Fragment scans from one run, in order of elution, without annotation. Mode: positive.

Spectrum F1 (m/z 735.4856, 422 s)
very strong (over 70%): [735.4885]
weak (up to 10%): [175.1354 178.0508 227.0697 238.1218 243.1185 287.1658 292.2326 335.1735 357.1412 373.1541 387.2331 430.0120 438.1937 460.2285 480.2270 492.3386 515.5399 527.5970 549.1079 572.9992 574.3839 667.0651 690.4180 723.6592 732.4478 733.3389 733.4912]

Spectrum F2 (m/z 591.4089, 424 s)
very strong (over 70%): [591.4088]
medium (10 to 30%): [271.1045 347.2315]
weak (up to 10%): [145.1051 170.0564 185.0942 231.0717 241.1961 273.1900 295.0177 321.1245 357.1363 378.1333 428.1518 556.9437 571.3825 572.0577 585.2435 589.3193 589.3821]

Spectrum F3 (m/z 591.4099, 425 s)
very strong (over 70%): [591.4044]
medium (10 to 30%): [415.9955]
weak (up to 10%): [109.0178 131.0680 151.1133 229.1084 279.9036 315.1028 315.1780 371.0469 389.2591 389.4307 405.1484 434.0334 452.1856 468.0447 547.2625 556.3799]

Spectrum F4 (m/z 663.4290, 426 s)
very strong (over 70%): [663.4288]
medium (10 to 30%): [145.1062 308.0264 414.8688 423.6627 475.5157 515.1380 606.3514 611.3262 633.2423 661.4042]
weak (up to 10%): [147.1181 155.0668 252.1508 281.0898 295.1775 356.1813 358.1506 389.2298 390.1227 405.1749 448.1884 457.1137 486.2115 543.1979 581.0685 597.1268 603.4379]

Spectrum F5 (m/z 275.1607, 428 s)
very strong (over 70%): [275.1645]
medium (10 to 30%): [163.0740 189.0203]
weak (up to 10%): [121.0224 125.0484 127.1136 145.1174 147.0558 147.1166 151.0741 158.9920 165.0947 169.0566 172.1206 203.0185 227.0081 235.1134 247.2010 248.0528 255.2344 257.1578 259.1592 270.0611 271.1326]

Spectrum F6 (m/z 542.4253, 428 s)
very strong (over 70%): [117.0910 542.4276]
strong (30 to 70%): [159.1380 175.1293 498.4918]
medium (10 to 30%): [109.0227 116.0004 143.0031 145.0925 233.1492 233.1711 245.0891 247.9255 291.1974 291.2341 299.0496 321.0250 351.2869 371.1969 372.0922 397.1398 429.4984 448.0773 475.1359 503.0691 526.3982 540.2928 540.4087]

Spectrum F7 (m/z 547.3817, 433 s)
very strong (over 70%): [547.3839]
medium (10 to 30%): [296.9545 333.7489]
weak (up to 10%): [133.9615 152.9959 175.1047 229.9189 233.1325 263.0681 273.0985 279.1890 281.1668 310.2281 311.0962 346.8520 375.1830 422.4688 431.1932 434.6548 448.3939 453.1767 494.2473 515.2018 528.1176 545.0104 545.3494 545.3896 545.6253]

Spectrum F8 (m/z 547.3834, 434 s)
very strong (over 70%): [547.3841]
medium (10 to 30%): [283.1642]
weak (up to 10%): [95.0366 146.0333 159.0424 198.9037 256.0487 276.9569 278.0817 279.1934 301.9221 333.1837 349.1667 371.9807 377.1345 410.1201 411.9125 460.1580 461.5525 462.7737 495.2142]

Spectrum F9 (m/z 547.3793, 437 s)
very strong (over 70%): [335.1894 545.3811]
strong (30 to 70%): [151.1086 171.1116 227.9220 230.9257 257.1918 299.1483 317.2074 330.9573 333.2390 357.1656 363.0220 388.2157 408.1819 419.2877 440.1206 454.1965 463.2704 487.0237 527.3864 528.3828 544.3398]
medium (10 to 30%): [487.3088]

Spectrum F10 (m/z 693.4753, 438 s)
very strong (over 70%): [693.4781]
medium (10 to 30%): [691.4626]
weak (up to 10%): [177.0191 197.1298 225.0442 227.1332 229.1518 316.2678 349.1643 365.1329 391.8499 419.1641 487.1726 489.0965 521.3553 556.2385 558.3447 622.0632 631.7620 637.3774 659.2095 672.3095 683.8206 690.5109 691.3088 691.4084]

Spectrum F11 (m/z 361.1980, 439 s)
very strong (over 70%): [361.1942]
medium (10 to 30%): [121.0324]
weak (up to 10%): [114.9807 121.0652 279.1390 288.9491 303.2050 305.1518 320.1276 321.7881 343.0876 359.2187]

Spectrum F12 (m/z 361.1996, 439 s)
very strong (over 70%): [361.1992]
medium (10 to 30%): [359.2272]
weak (up to 10%): [89.0602 118.0938 131.0230 151.0284 161.0306 169.0462 171.0294 175.1369 181.1284 223.0231 236.0892 245.9384 258.1166 270.9804 275.1704 279.1558 293.1606 293.6840 298.2473 303.1298 323.0801 329.1476 335.1861 341.2149 344.1640 359.1168]

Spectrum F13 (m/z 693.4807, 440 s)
very strong (over 70%): [693.4753]
medium (10 to 30%): [691.4689]
weak (up to 10%): [183.1167 187.1009 229.1413 234.1777 249.8478 341.0499 361.1925 366.2310 367.8304 371.1697 403.1690 407.9162 426.0420 434.9972 451.2779 489.6714 491.0327 498.1624 510.1827 538.2265 545.3665 559.0255 647.1605 688.7800 690.5292 691.4086]

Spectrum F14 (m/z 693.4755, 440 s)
very strong (over 70%): [693.4758]
weak (up to 10%): [165.1253 177.0569 221.1122 228.9113 259.2011 269.1718 271.2120 317.1752 319.0519 331.2182 345.2270 403.2673 415.8832 450.3106 476.5797 477.1701 506.9866 542.1638 544.0566 561.3688 593.4530 604.1089 629.7874 641.4623 646.2826 687.4651 691.4801]

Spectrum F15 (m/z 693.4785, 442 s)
very strong (over 70%): [693.4789]
medium (10 to 30%): [691.4630]
weak (up to 10%): [93.0652 170.0815 194.9031 317.1596 323.1502 324.2119 327.1076 335.1849 339.1262 339.2902 361.2382 421.3227 423.1965 439.2102 461.3344 505.2310 531.3805 573.4404 598.2346 604.2350 606.2692 626.2857 648.2584 666.9774 689.4802 690.5194]

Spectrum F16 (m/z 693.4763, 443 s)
very strong (over 70%): [693.4814]
medium (10 to 30%): [143.0944 162.0329 322.6863 354.1353 371.1569 428.2300 610.1417 649.2396 691.4618]
weak (up to 10%): [85.0269 268.2004 324.0905 355.1151 378.2173 409.1664 414.0984 432.4397 443.1792 451.3077 457.1191 461.2419 480.2250 495.7961 569.2171 634.9566 647.2235 649.1148]

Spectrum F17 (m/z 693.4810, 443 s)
very strong (over 70%): [693.4777]
medium (10 to 30%): [188.1026]
weak (up to 10%): [145.0486 145.1001 159.0847 177.1087 180.9057 254.8352 273.1878 283.1075 335.0340 338.9262 370.1238 375.2117 405.8690 518.9949 547.3640 571.2139 591.1494 613.9260 616.6581 628.7582 630.0217 660.2960 673.4745 691.0373 691.3936 691.4424]

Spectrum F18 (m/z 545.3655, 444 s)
very strong (over 70%): [545.3708]
medium (10 to 30%): [275.2091 357.0501 470.0955 498.9878 499.2288 543.2916 543.3497]
weak (up to 10%): [89.0597 272.1060 349.2498 359.2224 372.0513 384.2184 393.0642 397.0898 417.1297 419.2076 440.2268 447.1752 471.3231 473.3352 488.0423 504.0398 515.8256 516.9516 527.3782 542.2893]

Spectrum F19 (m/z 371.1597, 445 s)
very strong (over 70%): [371.1611]
medium (10 to 30%): [259.0990 311.9507 339.2290 343.0726]
weak (up to 10%): [91.0559 168.0565 191.1751 250.1889 252.1338 285.0843 307.1294 309.9466 334.0646 345.2009 347.2085 369.1867]

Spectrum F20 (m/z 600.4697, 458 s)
very strong (over 70%): [600.4758]
strong (30 to 70%): [101.0559 117.0946 121.1057 123.1156 137.1372 160.0778 215.1450 217.1745 233.1678 315.1989 368.2689 371.0981 493.2460 553.3021 569.6945 576.0682 583.4456]
medium (10 to 30%): [101.0943 105.0308 230.1529 297.1114 331.1635 402.1492 404.9649 407.0984 553.0281 555.2325]

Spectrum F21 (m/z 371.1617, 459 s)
very strong (over 70%): [371.1587]
medium (10 to 30%): [85.0994 105.0740 117.0600]
weak (up to 10%): [97.0542 116.0552 185.0219 261.9353 311.1394 347.2060 347.9216 366.8060 369.2480 369.2957]

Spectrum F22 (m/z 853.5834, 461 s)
very strong (over 70%): [853.5880]
weak (up to 10%): [117.0953 131.0515 178.0159 227.1290 254.0539 259.2147 283.1094 297.9491 417.2505 444.1310 461.9017 479.9427 490.6792 497.3647 506.3458 509.2661 557.1584 606.6937 629.1361 640.4797 719.5002 807.9957 821.6807 833.6235 849.6020 850.0322 851.2844]

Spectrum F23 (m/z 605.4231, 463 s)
very strong (over 70%): [605.4276]
medium (10 to 30%): [603.3866]
weak (up to 10%): [133.1011 171.1125 224.1151 234.1648 254.1111 277.0096 277.1332 284.0974 315.9377 351.1975 372.1629 403.2870 428.8369 465.2446 528.1563 536.0497 559.1558 587.3958 600.8640 602.3269]

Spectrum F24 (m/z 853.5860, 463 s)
very strong (over 70%): [853.5870]
weak (up to 10%): [86.0955 145.0199 153.0001 155.1031 207.9749 269.1800 271.0709 319.8973 401.7636 408.3065 431.2835 441.0572 449.9529 522.3516 563.9691 635.3825 677.8881 692.2025 693.9767 694.0750 713.3370 808.0034 832.5928 835.1811 849.6411 850.0410 850.6354]

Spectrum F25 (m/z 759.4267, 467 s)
very strong (over 70%): [759.4284]
medium (10 to 30%): [535.2880]
weak (up to 10%): [81.0682 129.9460 145.0456 147.0824 181.0791 247.1355 260.1907 273.1501 279.0371 281.1952 301.0909 339.1713 361.0387 465.2018 466.2278 527.1547 557.3885 608.9999 678.7975 690.4435 695.6266 717.9446 738.2568 743.4351 743.7572 756.4996]

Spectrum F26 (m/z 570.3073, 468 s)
very strong (over 70%): [105.0680 570.3069]
medium (10 to 30%): [567.3037 567.8387]
weak (up to 10%): [79.0511 87.0435 89.0573 107.0518 133.0729 133.0838 134.0877 209.1162 211.1120 221.1217 232.1325 254.1402 267.1619 285.0712 343.2206 344.2015 345.1834 352.1870 462.2016 467.2904 507.2909 526.2876 568.3278 568.7924]

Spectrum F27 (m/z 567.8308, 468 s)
very strong (over 70%): [105.0687]
medium (10 to 30%): [89.0601 106.0713 119.0487 141.0965 143.0013 219.1250 225.1225 226.1317 232.1280 234.1236 246.0796 264.1365 315.1409 317.1604 359.0448 366.1992 404.9615 412.8915 415.1852 419.2234 419.7278 455.7478 479.7273 545.8047 551.3583 556.6461 565.1942]

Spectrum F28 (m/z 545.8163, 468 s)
very strong (over 70%): [105.0668]
strong (30 to 70%): [133.0891]
medium (10 to 30%): [87.0423 89.0512 111.0711 134.0885 134.9619 177.1143 209.1358 224.0303 269.1526 283.0144 298.6714 331.1787 372.2641 403.0620 421.2498 423.2314 435.2149 484.7661 485.7720 507.2726 511.2544 515.5193 520.0209 534.7997 545.8124]
weak (up to 10%): [409.1819]

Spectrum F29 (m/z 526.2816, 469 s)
very strong (over 70%): [105.0699 526.2786]
strong (30 to 70%): [523.2755]
medium (10 to 30%): [133.0838 225.1269 251.1449 254.1453 285.1028 524.2743]
weak (up to 10%): [106.0723 177.1133 179.0014 186.0883 210.1147 227.1300 230.1347 243.2002 331.1745 332.0848 373.0844 401.1678 420.6722 424.1826 445.2556 460.1081 463.0489 463.2691 524.2319]

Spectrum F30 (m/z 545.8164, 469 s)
very strong (over 70%): [105.0688]
strong (30 to 70%): [543.3664]
medium (10 to 30%): [89.0625 106.0735 133.0881 320.1897 451.3237]
weak (up to 10%): [91.0721 102.0656 146.0924 147.0876 152.0716 177.0999 215.0903 217.0816 233.0315 233.1493 264.1472 269.1578 270.1773 289.1398 298.6793 436.1924 457.3126 463.2204 464.2761 525.3602 537.8240]

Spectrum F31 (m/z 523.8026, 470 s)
very strong (over 70%): [105.0680]
medium (10 to 30%): [89.0523 151.0938 173.0982 207.0895 221.1422 308.6691 412.1198 445.9575 464.2634 498.4811 501.7761]
weak (up to 10%): [89.0380 117.0897 145.1194 191.1349 203.1317 224.1308 275.9524 297.0707 303.1413 353.2032 388.2015 415.2885 419.2213 428.0206 465.0344 481.2435]

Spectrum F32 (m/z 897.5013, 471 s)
very strong (over 70%): [897.4897]
medium (10 to 30%): [893.5471]
weak (up to 10%): [177.1081 232.0830 245.0436 290.1412 302.9071 318.0092 321.1597 332.1885 341.3018 349.1662 371.9224 375.1615 411.8752 435.2041 439.4847 443.2431 463.2518 523.2711 597.1104 609.3286 611.0644 623.3313 630.7159 747.6053 773.4446 877.5253]

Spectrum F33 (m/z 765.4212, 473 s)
very strong (over 70%): [765.4170]
weak (up to 10%): [105.0739 118.9228 134.0884 177.0156 185.0828 199.0948 209.0120 221.1324 256.9688 271.1482 277.0924 323.6662 355.0953 380.9450 402.4873 406.1345 425.1485 426.3000 451.2476 481.2115 520.2812 521.9035 535.5569 558.1721 595.7638 704.3217 761.4713]

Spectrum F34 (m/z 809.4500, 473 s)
very strong (over 70%): [809.4567]
medium (10 to 30%): [682.1080 737.5007]
weak (up to 10%): [113.0594 129.0656 137.0991 177.0504 179.1217 183.1085 233.0664 239.9438 246.9617 264.9774 286.1073 345.2690 383.2753 408.2404 438.9918 479.2651 507.3596 516.0269 625.4473 646.4755 694.4521 713.0521 735.7060 794.0147 807.4037]

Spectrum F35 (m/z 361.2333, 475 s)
very strong (over 70%): [361.2374]
medium (10 to 30%): [125.0260 277.2070 309.0854]
weak (up to 10%): [263.0954 266.9980 321.0425 359.2014 359.2504]

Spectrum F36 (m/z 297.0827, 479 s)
very strong (over 70%): [283.0307]
strong (30 to 70%): [209.0125]
medium (10 to 30%): [149.0103 165.0583 190.9978 223.0262 224.0268 225.0439 244.2095 248.9849 249.9888 267.0000 267.0400 267.9973 281.0468 284.0362 289.0139]
weak (up to 10%): [210.0140 214.1474 239.0268 265.0173 283.9770 286.0314 287.0020 297.0846]

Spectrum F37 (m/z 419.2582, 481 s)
very strong (over 70%): [183.0403]
medium (10 to 30%): [89.0614 127.0129 135.0810 151.1463 155.0051 252.8997 326.9661 415.1817 417.2358]
weak (up to 10%): [85.0592 209.1128 216.9006 237.2153 257.0674 297.1585 347.1831 416.7351]

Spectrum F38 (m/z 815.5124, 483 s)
very strong (over 70%): [815.5148]
medium (10 to 30%): [729.3991]
weak (up to 10%): [127.0321 155.0686 171.0621 175.1080 199.0899 201.0751 246.1202 260.1213 288.1497 291.2338 315.1750 331.1696 409.9703 419.2386 451.2035 512.1518 519.1435 519.9604 532.2210 539.1855 701.4816 730.4047 743.4255 809.1981 811.5516 812.5861]

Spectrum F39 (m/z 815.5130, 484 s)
very strong (over 70%): [815.5112]
medium (10 to 30%): [729.3970]
weak (up to 10%): [79.0538 89.0553 93.0631 133.0837 199.0915 213.1084 215.0936 237.1392 259.1120 288.1489 306.1269 315.1812 331.1688 371.2287 385.1864 426.1960 475.0222 551.2961 593.6199 609.2951 730.4237 743.4212 796.3370 811.5622 812.5659 813.5482]

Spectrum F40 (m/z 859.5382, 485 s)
very strong (over 70%): [859.5389]
weak (up to 10%): [107.0489 131.0610 199.0933 217.1414 218.0806 243.1328 246.1028 248.2146 308.0401 312.8656 315.2529 359.1942 391.1837 419.2425 462.2674 463.2587 507.2690 529.3378 567.3015 611.3263 678.3254 773.3865 773.4319 774.4326 855.5777 856.5925 857.5391]

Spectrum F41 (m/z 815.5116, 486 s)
very strong (over 70%): [815.5109]
weak (up to 10%): [89.0572 101.0940 171.0656 199.0977 215.0925 243.1172 251.0595 287.1437 291.2421 333.2387 375.1907 375.2202 419.2305 435.2193 463.2533 567.3019 729.4092 730.3999 731.4044 743.4224 744.4160 771.4434 794.5248 811.4735 811.5671 812.5716 813.5704]

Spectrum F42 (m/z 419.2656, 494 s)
very strong (over 70%): [183.0413]
strong (30 to 70%): [155.0138]
medium (10 to 30%): [207.0173 211.9771 221.0519 223.1674 229.0777 231.0968 237.2240 241.1484 293.1383 303.1885 365.1172 370.8158 415.1846 417.2288]
weak (up to 10%): [177.1310]

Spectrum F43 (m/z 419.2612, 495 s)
very strong (over 70%): [183.0413]
strong (30 to 70%): [155.0113 228.0671 346.0840]
medium (10 to 30%): [135.1020 143.0096 207.1357 218.0862 237.2166 290.9273 297.9352 325.1075 401.2349 417.3697]

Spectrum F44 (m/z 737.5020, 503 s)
very strong (over 70%): [737.5028]
weak (up to 10%): [133.0859 161.1288 171.1468 174.9023 182.0999 213.0761 235.2100 275.2123 287.0608 301.1587 308.8856 311.1759 334.1737 368.4055 376.9033 461.2684 517.1622 546.2109 638.2563 646.4285 711.0068 720.3712 733.4694 733.5201 734.4881 734.5571 735.4493]

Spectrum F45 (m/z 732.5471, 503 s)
very strong (over 70%): [732.5474]
strong (30 to 70%): [89.0600]
medium (10 to 30%): [155.0704 177.1136 188.0591 194.8996 281.2423 301.2717 307.0992 309.1813 341.1094 375.1057 379.1712 399.8234 411.9036 461.2690 462.1765 500.7664 547.3416 576.3576 587.3792 684.2887 703.9424 715.5069 716.5020 716.5679 718.3538 729.4534]

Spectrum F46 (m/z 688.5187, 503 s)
very strong (over 70%): [688.5201]
strong (30 to 70%): [671.4732]
medium (10 to 30%): [87.0417 117.9947 132.0742 133.0829 151.0360 176.0999 177.0583 221.1413 257.9985 261.2256 265.1667 288.9406 331.2769 335.1934 341.2702 355.2098 377.0956 389.2372 392.1247 439.1955 459.2999 474.9778 568.0203 583.9990 646.1003 673.5695]

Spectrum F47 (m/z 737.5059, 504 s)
very strong (over 70%): [255.1627 313.2795 385.8519 673.4507 733.4949]
strong (30 to 70%): [173.1129 271.1640 277.2135 308.8243 314.2727 360.9836 365.2386 422.9988 428.0223 429.0667 525.6579 527.4105 529.8292 571.6124 602.0168 641.9803 647.9339 659.4212 677.8938 703.3297 712.3127 719.5115 720.4056]

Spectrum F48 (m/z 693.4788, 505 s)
very strong (over 70%): [693.4730]
medium (10 to 30%): [691.4644]
weak (up to 10%): [135.0984 232.9215 269.1730 291.1186 299.1150 300.1026 313.2724 372.9555 379.2978 388.2393 419.3093 426.8537 477.2530 479.1852 479.9564 501.2242 536.2959 567.7214 568.4591 573.3589 633.2739 640.2575 647.3123 674.4395 675.4435 690.5275]

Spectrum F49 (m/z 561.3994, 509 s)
very strong (over 70%): [561.4014]
medium (10 to 30%): [83.0867 147.1186 228.1701]
weak (up to 10%): [161.0238 259.0416 267.1613 269.1875 275.2039 281.1065 294.0245 299.2359 313.2030 315.1818 325.0002 337.9287 349.1148 391.1978 401.8483 409.0081 430.0868 442.2607 501.2389 501.7631 515.1981 542.3925 559.1935 559.3483]

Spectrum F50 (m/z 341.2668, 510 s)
very strong (over 70%): [341.2663]
medium (10 to 30%): [178.0136]
weak (up to 10%): [131.0008 237.1002 249.1667 292.9202 328.8490 339.2185]

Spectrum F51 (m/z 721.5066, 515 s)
very strong (over 70%): [721.5068]
medium (10 to 30%): [719.4800]
weak (up to 10%): [115.0757 133.0852 149.1312 216.9023 227.0630 227.1372 235.1928 267.1490 319.1009 349.2896 359.2238 379.0015 434.2572 441.0041 501.2015 505.2096 523.1965 533.1898 543.3726 549.1959 551.5522 552.1152 564.4570 590.6136 717.3896 718.5991]

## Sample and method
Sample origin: Citrus sinensis
MS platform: maXis 4G
Material: leaf
Extract: ethanol
Strain: Valencia orange
Title: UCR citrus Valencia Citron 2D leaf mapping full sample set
